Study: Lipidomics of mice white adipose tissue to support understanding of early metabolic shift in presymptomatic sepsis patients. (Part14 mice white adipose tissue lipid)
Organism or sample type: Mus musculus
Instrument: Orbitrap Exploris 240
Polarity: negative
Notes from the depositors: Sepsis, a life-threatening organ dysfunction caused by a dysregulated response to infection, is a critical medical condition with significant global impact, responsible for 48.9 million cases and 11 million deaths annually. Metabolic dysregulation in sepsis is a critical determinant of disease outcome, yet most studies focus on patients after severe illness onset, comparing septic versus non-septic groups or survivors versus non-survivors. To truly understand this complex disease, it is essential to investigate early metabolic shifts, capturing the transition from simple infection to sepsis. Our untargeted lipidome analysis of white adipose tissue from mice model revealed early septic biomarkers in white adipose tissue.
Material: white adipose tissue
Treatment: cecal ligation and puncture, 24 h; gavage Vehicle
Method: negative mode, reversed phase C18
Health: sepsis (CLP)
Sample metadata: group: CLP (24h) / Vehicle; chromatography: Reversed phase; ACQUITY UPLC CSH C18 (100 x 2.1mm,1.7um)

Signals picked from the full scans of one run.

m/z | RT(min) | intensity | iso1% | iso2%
701.297 | 7.24 | 6.4e5 | 52 | 24
904.125 | 7.24 | 1.4e5 | 73 | -
730.251 | 7.25 | 5.9e5 | 59 | 29
492.109 | 7.31 | 2.1e5 | 28 | -
554.479 | 7.32 | 2.3e5 | 29 | -
817.157 | 7.32 | 1.5e5 | 79 | 67
1015.508 | 7.33 | 5.9e5 | 59 | 17
1083.494 | 7.33 | 3.2e5 | 52 | -
861.550 | 7.33 | 1.7e5 | 62 | -
1001.519 | 7.33 | 1.7e5 | 55 | -
622.466 | 7.33 | 1.5e5 | 30 | -
308.908 | 7.33 | 1.4e5 | - | -
1052.452 | 7.33 | 1.3e5 | 84 | -
953.536 | 7.34 | 1.0e6 | 55 | 20
502.138 | 7.34 | 3.2e5 | 29 | 66
297.047 | 7.34 | 2.4e5 | 33 | -
985.471 | 7.34 | 1.7e5 | - | -
984.466 | 7.34 | 1.5e5 | - | -
943.507 | 7.34 | 1.3e5 | 74 | -
1021.523 | 7.35 | 3.0e5 | 59 | 20
512.166 | 7.35 | 2.8e5 | - | -
983.518 | 7.35 | 2.0e5 | 36 | -
1030.466 | 7.35 | 1.9e5 | 60 | -
371.065 | 7.36 | 1.4e5 | - | -
817.534 | 7.37 | 2.7e5 | - | -
1085.475 | 7.37 | 1.8e5 | - | -
1154.464 | 7.37 | 1.4e5 | 52 | -
893.154 | 7.38 | 2.4e5 | - | -
843.549 | 7.38 | 2.3e5 | 47 | -
1025.509 | 7.38 | 2.2e5 | - | -
231.932 | 7.38 | 1.9e5 | - | -
585.329 | 7.40 | 6.5e5 | 59 | 25
878.522 | 7.40 | 3.3e5 | - | -
894.155 | 7.40 | 2.3e5 | 80 | -
760.513 | 7.40 | 2.3e5 | - | -
884.518 | 7.40 | 2.2e5 | - | -
877.215 | 7.40 | 1.8e5 | 76 | 74
522.195 | 7.40 | 1.4e5 | 33 | -
956.517 | 7.41 | 8.4e5 | 57 | 18
803.196 | 7.41 | 3.0e5 | 74 | 61
818.530 | 7.41 | 2.7e5 | 47 | 13
1086.475 | 7.41 | 2.7e5 | 40 | -
203.087 | 7.41 | 2.6e5 | - | -
830.494 | 7.41 | 2.4e5 | 55 | 25
491.359 | 7.41 | 2.3e5 | 41 | -
1017.485 | 7.41 | 2.0e5 | 56 | 26
1031.536 | 7.41 | 1.8e5 | 63 | -
972.491 | 7.41 | 1.5e5 | 64 | -
816.531 | 7.42 | 5.7e5 | - | -
962.534 | 7.42 | 3.9e5 | 54 | -
892.464 | 7.42 | 1.6e5 | 52 | -
1092.494 | 7.42 | 1.6e5 | 62 | -
940.539 | 7.42 | 1.6e5 | 59 | -
1024.504 | 7.43 | 4.1e5 | - | -
910.521 | 7.43 | 1.9e5 | 65 | 32
494.244 | 7.43 | 1.4e5 | - | -
946.493 | 7.44 | 1.3e5 | - | -
271.921 | 7.45 | 1.9e5 | - | -
210.950 | 7.46 | 7.8e5 | - | -
746.512 | 7.48 | 9.0e5 | - | -
720.497 | 7.49 | 3.4e5 | 50 | -
696.278 | 7.52 | 2.7e5 | 44 | 107
209.834 | 7.53 | 1.6e5 | - | -
706.307 | 7.53 | 1.3e5 | 59 | 78
205.840 | 7.54 | 3.9e5 | - | -
914.028 | 7.54 | 3.6e5 | 55 | 42
352.853 | 7.54 | 1.6e5 | - | -
966.103 | 7.54 | 1.6e5 | - | -
303.939 | 7.54 | 1.4e5 | - | -
221.889 | 7.54 | 1.3e5 | - | -
207.837 | 7.55 | 4.9e5 | - | -
912.029 | 7.55 | 2.8e5 | 83 | -
977.132 | 7.55 | 1.5e5 | 67 | -
685.481 | 7.55 | 1.3e5 | - | -
747.517 | 7.56 | 6.9e5 | 47 | -
963.083 | 7.56 | 3.8e5 | 91 | -
968.083 | 7.56 | 3.7e5 | - | -
958.053 | 7.56 | 2.5e5 | 87 | 108
952.050 | 7.57 | 4.9e5 | 74 | 85
969.084 | 7.57 | 4.0e5 | 92 | 49
930.113 | 7.57 | 3.1e5 | - | -
931.104 | 7.57 | 2.3e5 | - | -
921.566 | 7.58 | 2.1e5 | - | -
855.585 | 7.58 | 1.9e5 | - | -
976.132 | 7.58 | 1.8e5 | - | -
920.080 | 7.58 | 1.8e5 | 63 | -
838.186 | 7.59 | 2.3e5 | - | -
928.074 | 7.59 | 1.9e5 | - | -
793.139 | 7.59 | 1.7e5 | 46 | -
983.088 | 7.59 | 1.7e5 | 94 | -
982.086 | 7.59 | 1.6e5 | - | -
879.537 | 7.59 | 1.6e5 | 57 | -
842.546 | 7.59 | 1.6e5 | - | -
944.020 | 7.59 | 1.6e5 | - | -
962.082 | 7.60 | 5.4e5 | - | -
659.355 | 7.60 | 3.8e5 | 38 | 55
931.155 | 7.60 | 2.8e5 | - | -
892.171 | 7.60 | 2.6e5 | - | -
744.227 | 7.60 | 1.8e5 | - | -
880.153 | 7.60 | 1.6e5 | - | -
655.067 | 7.60 | 1.5e5 | - | -
815.178 | 7.61 | 8.3e5 | - | -
816.178 | 7.61 | 6.9e5 | - | -
203.087 | 7.61 | 5.4e5 | - | -
893.157 | 7.61 | 4.6e5 | 88 | 63
859.185 | 7.61 | 3.8e5 | 87 | 85
920.562 | 7.61 | 3.5e5 | - | -
653.088 | 7.61 | 2.5e5 | 48 | -
817.570 | 7.61 | 2.4e5 | 53 | -
853.134 | 7.61 | 1.6e5 | - | -
918.481 | 7.61 | 1.6e5 | 75 | -
201.071 | 7.61 | 1.4e5 | - | -
861.550 | 7.62 | 8.4e5 | 40 | 19
570.466 | 7.62 | 5.9e5 | 37 | 37
597.485 | 7.62 | 5.7e5 | 32 | -
953.121 | 7.62 | 3.0e5 | 79 | 83
856.511 | 7.62 | 2.6e5 | 56 | -
855.132 | 7.62 | 2.3e5 | 71 | -
671.099 | 7.62 | 2.3e5 | - | -
965.078 | 7.62 | 2.1e5 | - | -
203.074 | 7.62 | 1.9e5 | - | -
854.134 | 7.62 | 1.7e5 | - | -
607.328 | 7.62 | 1.4e5 | - | -
728.108 | 7.63 | 9.4e5 | 66 | 29
812.535 | 7.63 | 9.2e5 | 21 | 10
669.382 | 7.63 | 3.8e5 | 35 | -
982.534 | 7.63 | 2.3e5 | 69 | -
956.121 | 7.63 | 1.9e5 | - | -
832.510 | 7.65 | 3.5e5 | 50 | -
786.528 | 7.65 | 3.2e5 | - | -
900.498 | 7.65 | 1.5e5 | - | -
894.481 | 7.66 | 2.5e5 | 54 | -
679.412 | 7.66 | 2.1e5 | 53 | -
1002.511 | 7.66 | 1.3e5 | - | -
744.563 | 7.67 | 5.7e5 | 40 | -
807.194 | 7.67 | 3.4e5 | 35 | -
685.150 | 7.67 | 2.9e5 | 71 | 48
916.539 | 7.68 | 2.5e5 | 62 | -
962.469 | 7.68 | 1.9e5 | - | -
802.481 | 7.68 | 1.8e5 | - | -
877.121 | 7.68 | 1.5e5 | 72 | 70
795.166 | 7.69 | 7.8e5 | - | -
757.190 | 7.69 | 5.1e5 | - | -
793.535 | 7.69 | 4.4e5 | - | -
834.567 | 7.69 | 3.9e5 | 48 | -
860.518 | 7.69 | 3.1e5 | - | -
876.158 | 7.69 | 2.8e5 | 44 | -
1008.541 | 7.69 | 1.7e5 | - | -
795.533 | 7.69 | 1.5e5 | - | -
1123.445 | 7.69 | 1.3e5 | - | -
593.122 | 7.70 | 6.2e5 | - | -
505.051 | 7.70 | 3.6e5 | - | -
830.194 | 7.70 | 3.1e5 | 68 | -
886.520 | 7.70 | 2.8e5 | 79 | -
968.175 | 7.70 | 1.4e5 | - | -
1000.505 | 7.71 | 7.1e5 | 50 | -
938.534 | 7.71 | 5.4e5 | - | -
594.123 | 7.71 | 3.9e5 | - | -
829.193 | 7.71 | 3.4e5 | - | -
819.550 | 7.71 | 3.3e5 | - | -
993.487 | 7.71 | 3.0e5 | 73 | -
759.190 | 7.71 | 2.6e5 | 45 | 30
1061.475 | 7.71 | 2.5e5 | - | -
506.051 | 7.71 | 2.2e5 | - | -
948.490 | 7.71 | 2.1e5 | 62 | 71
916.164 | 7.71 | 1.6e5 | 65 | -
507.049 | 7.71 | 1.3e5 | - | -
793.169 | 7.72 | 8.8e5 | 72 | -
854.522 | 7.72 | 4.3e5 | 48 | -
794.531 | 7.72 | 3.9e5 | - | -
758.191 | 7.72 | 3.1e5 | - | -
445.084 | 7.72 | 3.0e5 | 38 | -
1062.476 | 7.72 | 3.0e5 | 51 | -
641.107 | 7.72 | 2.0e5 | 59 | 42
922.495 | 7.72 | 1.6e5 | 76 | -
792.531 | 7.73 | 8.7e5 | - | -
872.185 | 7.73 | 6.1e5 | - | -
875.158 | 7.73 | 5.5e5 | - | -
796.166 | 7.73 | 4.6e5 | 60 | 29
820.189 | 7.73 | 3.8e5 | 71 | 62
900.119 | 7.73 | 2.1e5 | 71 | -
952.095 | 7.73 | 2.0e5 | 80 | 71
990.480 | 7.73 | 1.3e5 | 57 | 60
1016.479 | 7.73 | 1.3e5 | 98 | -
1007.537 | 7.74 | 3.1e5 | - | -
939.538 | 7.74 | 2.7e5 | - | -
1068.493 | 7.74 | 2.4e5 | - | -
954.508 | 7.74 | 1.5e5 | 88 | -
892.084 | 7.75 | 1.0e6 | 74 | 92
836.543 | 7.75 | 7.6e5 | 56 | 20
346.018 | 7.75 | 2.0e5 | - | -
1130.464 | 7.75 | 1.8e5 | - | -
281.950 | 7.75 | 1.4e5 | - | -
215.868 | 7.79 | 4.2e5 | - | -
884.054 | 7.79 | 1.5e5 | - | -
352.854 | 7.79 | 1.4e5 | - | -
882.055 | 7.79 | 1.3e5 | - | -
229.921 | 7.80 | 2.5e5 | - | -
231.918 | 7.80 | 2.1e5 | - | -
696.497 | 7.80 | 1.7e5 | 39 | -
209.834 | 7.80 | 1.5e5 | - | -
204.974 | 7.81 | 1.4e5 | - | -
261.892 | 7.82 | 2.4e5 | - | -
688.492 | 7.82 | 1.6e5 | 46 | -
207.837 | 7.83 | 3.6e5 | - | -
205.840 | 7.83 | 3.5e5 | - | -
219.845 | 7.84 | 6.8e5 | - | -
708.497 | 7.85 | 1.8e5 | 39 | -
862.092 | 7.86 | 6.0e5 | 65 | 76
843.167 | 7.86 | 5.7e5 | 69 | 55
852.063 | 7.86 | 3.0e5 | 59 | 99
872.120 | 7.86 | 2.9e5 | 69 | 59
722.513 | 7.86 | 2.1e5 | 52 | -
221.842 | 7.88 | 4.3e5 | - | -
761.581 | 7.88 | 4.0e5 | 53 | 15
590.215 | 7.89 | 7.3e5 | 32 | 93
939.161 | 7.91 | 1.9e5 | 87 | 64
612.270 | 7.92 | 4.2e5 | 36 | -
620.301 | 7.92 | 3.8e5 | - | -
591.348 | 7.93 | 5.4e5 | 35 | 8
835.187 | 7.93 | 5.4e5 | 52 | 25
567.088 | 7.93 | 4.9e5 | 53 | 39
803.105 | 7.93 | 4.9e5 | 70 | 63
869.165 | 7.93 | 4.3e5 | 71 | 80
521.083 | 7.93 | 4.1e5 | 49 | 33
818.547 | 7.93 | 3.9e5 | - | -
947.183 | 7.93 | 3.3e5 | - | -
580.494 | 7.93 | 2.5e5 | 42 | -
594.209 | 7.93 | 2.3e5 | 35 | -
984.618 | 7.93 | 2.2e5 | 50 | 58
863.161 | 7.93 | 2.0e5 | 78 | 63
660.255 | 7.93 | 1.8e5 | - | -
876.497 | 7.93 | 1.6e5 | - | -
912.536 | 7.93 | 1.3e5 | - | -
833.188 | 7.94 | 7.1e5 | - | -
879.193 | 7.94 | 7.0e5 | 84 | 73
256.955 | 7.94 | 6.4e5 | - | -
834.189 | 7.94 | 6.2e5 | - | -
958.533 | 7.94 | 6.1e5 | 56 | 22
870.480 | 7.94 | 3.4e5 | 46 | 23
994.647 | 7.94 | 2.7e5 | 69 | 53
878.591 | 7.94 | 2.7e5 | - | -
964.549 | 7.94 | 2.6e5 | 52 | -
624.325 | 7.94 | 1.9e5 | 38 | 38
880.538 | 7.94 | 1.8e5 | 60 | -
648.482 | 7.94 | 1.5e5 | 44 | -
820.549 | 7.95 | 1.8e5 | 50 | -
1088.492 | 7.95 | 1.5e5 | 50 | -
1033.551 | 7.95 | 1.4e5 | - | -
621.305 | 7.95 | 1.4e5 | - | -
808.510 | 7.96 | 4.0e5 | 42 | -
806.495 | 7.96 | 3.3e5 | 42 | -
845.565 | 7.96 | 1.6e5 | - | -
494.106 | 7.96 | 1.3e5 | - | -
1026.520 | 7.97 | 3.5e5 | 52 | 20
604.239 | 7.97 | 1.9e5 | - | -
938.467 | 7.97 | 1.8e5 | - | -
931.451 | 7.97 | 1.6e5 | 66 | -
492.109 | 7.98 | 1.5e5 | - | -
764.546 | 7.99 | 2.2e5 | 42 | -
1019.502 | 8.00 | 1.6e5 | - | -
879.594 | 8.00 | 1.3e5 | - | -
868.465 | 8.01 | 2.1e5 | 60 | -
1056.156 | 8.04 | 1.6e5 | - | -
746.513 | 8.05 | 1.9e5 | - | -
1046.116 | 8.06 | 7.5e5 | 49 | -
1100.133 | 8.06 | 3.6e5 | 94 | -
1065.213 | 8.07 | 3.5e5 | - | -
1064.224 | 8.07 | 2.8e5 | - | -
994.202 | 8.07 | 1.9e5 | - | -
955.125 | 8.07 | 1.7e5 | - | -
993.201 | 8.07 | 1.7e5 | - | -
1067.207 | 8.07 | 1.6e5 | - | -
999.122 | 8.07 | 1.4e5 | - | -
1090.105 | 8.08 | 6.3e5 | 76 | 96
1055.155 | 8.08 | 3.5e5 | - | -
1048.160 | 8.08 | 2.3e5 | - | -
1118.138 | 8.08 | 1.9e5 | - | -
996.198 | 8.08 | 1.9e5 | - | -
1090.180 | 8.08 | 1.5e5 | - | -
1084.130 | 8.08 | 1.3e5 | - | -
982.225 | 8.08 | 1.3e5 | - | -
836.581 | 8.09 | 4.0e5 | 47 | -
953.130 | 8.09 | 2.9e5 | - | -
1110.108 | 8.09 | 1.9e5 | - | -
977.230 | 8.10 | 1.0e6 | - | -
225.025 | 8.10 | 5.3e5 | - | -
995.123 | 8.10 | 2.9e5 | 90 | -
1039.128 | 8.10 | 2.8e5 | - | -
288.936 | 8.10 | 2.1e5 | - | -
1066.211 | 8.10 | 2.0e5 | - | -
985.214 | 8.10 | 1.9e5 | 91 | -
1000.124 | 8.10 | 1.3e5 | - | -
1073.178 | 8.11 | 2.5e5 | 48 | -
998.122 | 8.11 | 2.3e5 | - | -
1063.125 | 8.11 | 2.0e5 | - | -
1095.099 | 8.11 | 1.6e5 | - | -
378.918 | 8.11 | 1.4e5 | - | -
1077.106 | 8.11 | 1.3e5 | - | -
997.192 | 8.11 | 1.3e5 | - | -
241.056 | 8.12 | 1.0e6 | - | -
1019.221 | 8.12 | 9.1e5 | - | -
224.027 | 8.12 | 6.2e5 | 16 | -
242.943 | 8.12 | 3.3e5 | - | -
1067.068 | 8.12 | 3.2e5 | - | -
741.159 | 8.12 | 3.1e5 | 67 | -
1005.153 | 8.12 | 3.0e5 | 65 | 71
1028.098 | 8.12 | 2.7e5 | - | -
669.119 | 8.12 | 2.6e5 | 60 | 38
1055.093 | 8.12 | 2.5e5 | 80 | 79
1036.156 | 8.12 | 2.2e5 | - | -
790.538 | 8.12 | 2.1e5 | - | -
1120.137 | 8.12 | 2.0e5 | - | -
1103.132 | 8.12 | 2.0e5 | 91 | -
1108.109 | 8.12 | 2.0e5 | 81 | -
1035.158 | 8.12 | 1.7e5 | - | -
1091.178 | 8.12 | 1.6e5 | - | -
730.178 | 8.12 | 1.5e5 | - | -
1132.150 | 8.12 | 1.3e5 | - | -
1054.153 | 8.13 | 7.8e5 | - | -
304.914 | 8.13 | 6.9e5 | - | -
1068.066 | 8.13 | 5.4e5 | 67 | 73
507.121 | 8.13 | 4.2e5 | 48 | -
1038.132 | 8.13 | 3.3e5 | - | -
976.233 | 8.13 | 2.7e5 | - | -
1063.229 | 8.13 | 2.6e5 | - | -
981.228 | 8.13 | 2.5e5 | - | -
372.901 | 8.13 | 2.0e5 | - | -
987.211 | 8.13 | 1.4e5 | - | -
953.109 | 8.13 | 1.4e5 | - | -
461.116 | 8.14 | 9.6e5 | 38 | 27
579.070 | 8.14 | 3.5e5 | 50 | 32
997.123 | 8.14 | 3.2e5 | - | -
203.082 | 8.14 | 2.5e5 | - | -
1071.180 | 8.14 | 2.2e5 | 88 | -
1020.222 | 8.15 | 8.6e5 | - | -
1029.098 | 8.15 | 2.6e5 | - | -
1066.067 | 8.15 | 2.5e5 | - | -
966.103 | 8.15 | 2.5e5 | - | -
440.888 | 8.15 | 2.2e5 | - | -
1111.107 | 8.15 | 1.7e5 | - | -
1064.127 | 8.15 | 1.6e5 | 106 | -
1102.131 | 8.16 | 3.4e5 | - | -
995.198 | 8.16 | 2.3e5 | - | -
1049.161 | 8.16 | 2.3e5 | - | -
1119.138 | 8.16 | 1.7e5 | - | -
867.186 | 8.16 | 1.4e5 | - | -
201.071 | 8.16 | 1.3e5 | - | -
203.087 | 8.18 | 6.8e5 | - | -
968.097 | 8.18 | 3.1e5 | - | -
767.532 | 8.18 | 2.4e5 | - | -
1072.062 | 8.18 | 1.9e5 | - | -
1134.149 | 8.18 | 1.6e5 | - | -
1078.106 | 8.18 | 1.5e5 | 76 | -
502.859 | 8.18 | 1.5e5 | - | -
832.511 | 8.19 | 5.9e5 | 54 | -
894.481 | 8.19 | 3.3e5 | 77 | -
976.131 | 8.19 | 2.3e5 | 71 | 61
606.511 | 8.19 | 1.4e5 | - | -
1076.105 | 8.19 | 1.4e5 | - | -
967.103 | 8.20 | 2.6e5 | - | -
862.184 | 8.20 | 1.6e5 | - | -
995.549 | 8.20 | 1.6e5 | - | -
970.096 | 8.20 | 1.5e5 | - | -
900.498 | 8.21 | 2.1e5 | - | -
822.482 | 8.21 | 1.4e5 | - | -
962.467 | 8.22 | 1.8e5 | - | -
969.099 | 8.22 | 1.4e5 | - | -
887.566 | 8.23 | 3.3e5 | 49 | -
653.088 | 8.23 | 2.9e5 | - | -
203.074 | 8.23 | 2.2e5 | - | -
901.180 | 8.23 | 2.1e5 | - | -
671.099 | 8.23 | 2.0e5 | - | -
876.159 | 8.23 | 1.8e5 | - | -
920.081 | 8.23 | 1.6e5 | - | -
863.182 | 8.23 | 1.5e5 | - | -
983.089 | 8.23 | 1.4e5 | 81 | -
811.127 | 8.23 | 1.3e5 | - | -
865.592 | 8.24 | 5.5e5 | 45 | -
859.186 | 8.24 | 4.0e5 | 62 | 74
927.562 | 8.24 | 2.9e5 | 67 | -
848.544 | 8.24 | 2.6e5 | 58 | -
744.052 | 8.24 | 2.2e5 | 71 | -
970.083 | 8.24 | 1.8e5 | - | -
933.578 | 8.24 | 1.6e5 | 59 | -
787.575 | 8.24 | 1.4e5 | - | -
964.550 | 8.24 | 1.4e5 | - | -
898.568 | 8.24 | 1.3e5 | - | -
749.134 | 8.25 | 6.5e5 | 31 | -
958.534 | 8.25 | 2.9e5 | - | -
961.056 | 8.25 | 1.8e5 | 78 | -
958.063 | 8.25 | 1.7e5 | 97 | -
773.533 | 8.26 | 4.9e5 | 38 | -
930.112 | 8.26 | 2.8e5 | 78 | -
892.172 | 8.26 | 2.2e5 | - | -
819.176 | 8.26 | 2.2e5 | - | -
744.227 | 8.26 | 2.0e5 | - | -
654.089 | 8.26 | 1.6e5 | 67 | -
982.089 | 8.26 | 1.6e5 | - | -
918.207 | 8.26 | 1.4e5 | - | -
